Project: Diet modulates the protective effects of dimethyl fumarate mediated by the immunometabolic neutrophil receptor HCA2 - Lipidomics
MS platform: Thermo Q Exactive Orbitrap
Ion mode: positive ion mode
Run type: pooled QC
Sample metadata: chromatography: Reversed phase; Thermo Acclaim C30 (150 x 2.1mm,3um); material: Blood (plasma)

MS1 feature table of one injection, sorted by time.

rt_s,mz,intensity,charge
599,327.078,3.2e5,-
599,383.140,2.4e5,-
602,701.409,4.4e6,1
602,1363.857,1.7e6,1
602,651.535,8.4e5,1
602,663.501,6.5e5,-
602,609.524,4.8e5,1
602,872.540,4.6e5,1
602,685.497,3.7e5,-
602,867.584,3.4e5,-
602,753.424,3.0e5,-
602,794.508,2.8e5,-
602,851.520,2.6e5,-
602,946.476,1.8e5,-
604,1223.895,1.6e6,1
604,687.494,1.0e6,1
604,682.539,4.7e5,-
604,615.534,3.9e5,-
604,256.299,3.3e5,-
607,561.449,6.6e5,1
607,1457.015,6.4e5,1
607,886.630,6.3e5,1
607,793.556,5.0e5,-
607,1454.022,4.6e5,-
607,776.559,2.9e5,-
607,994.533,2.0e5,-
610,862.555,4.0e6,-
610,764.558,1.7e6,1
610,858.559,1.7e6,1
610,930.543,6.0e5,1
610,879.541,5.5e5,-
610,852.525,4.3e5,-
610,998.527,4.0e5,-
610,773.530,3.0e5,-
610,1066.518,2.4e5,-
610,814.536,1.6e5,-
612,820.582,2.1e6,1
612,884.575,1.5e6,1
612,1552.167,1.4e6,1
612,746.510,1.1e6,-
612,1582.182,9.6e5,1
612,810.538,9.5e5,-
612,1574.150,9.1e5,1
612,1558.171,8.4e5,-
612,740.558,6.8e5,1
612,720.580,4.7e5,-
612,1589.166,4.4e5,-
612,956.557,3.2e5,-
612,869.650,3.1e5,-
612,890.537,2.8e5,-
616,900.569,2.8e6,1
616,822.540,2.1e6,1
616,1578.174,1.8e6,1
616,784.510,1.6e6,1
616,942.539,1.4e6,1
616,1600.164,1.3e6,1
616,891.542,1.1e6,1
616,1010.530,8.9e5,1
616,864.524,7.5e5,1
616,843.635,6.7e5,-
616,785.528,6.1e5,-
616,968.559,5.4e5,-
616,1078.516,5.2e5,-
616,754.540,5.1e5,-
616,577.519,5.0e5,-
616,1203.370,4.6e5,-
616,1205.368,4.5e5,-
616,917.563,3.7e5,1
619,750.544,2.3e6,1
619,1622.191,7.2e5,-
622,1644.191,3.7e6,1
622,1666.175,3.7e6,1
622,872.555,3.1e6,1
622,882.595,1.3e6,1
622,1628.177,1.3e6,1
622,1708.149,1.2e6,-
622,1237.879,8.1e5,-
622,810.521,7.1e5,-
622,889.574,6.9e5,-
622,893.648,6.8e5,1
622,1060.542,6.8e5,-
622,1626.176,6.4e5,1
622,1654.179,6.3e5,-
622,1238.379,4.1e5,-
626,1590.143,5.3e6,1
626,629.550,4.1e6,1
626,653.551,1.8e6,-
626,1223.866,1.6e6,-
626,906.605,1.6e6,-
626,992.559,1.5e6,-
626,833.651,1.2e6,-
626,1588.190,1.0e6,-
626,1258.360,7.3e5,-
626,912.562,5.2e5,-
628,820.621,5.1e6,1
628,792.588,4.7e6,1
628,824.539,4.0e6,1
628,757.621,1.8e6,-
628,1660.139,1.2e6,-
628,1540.130,1.1e6,1
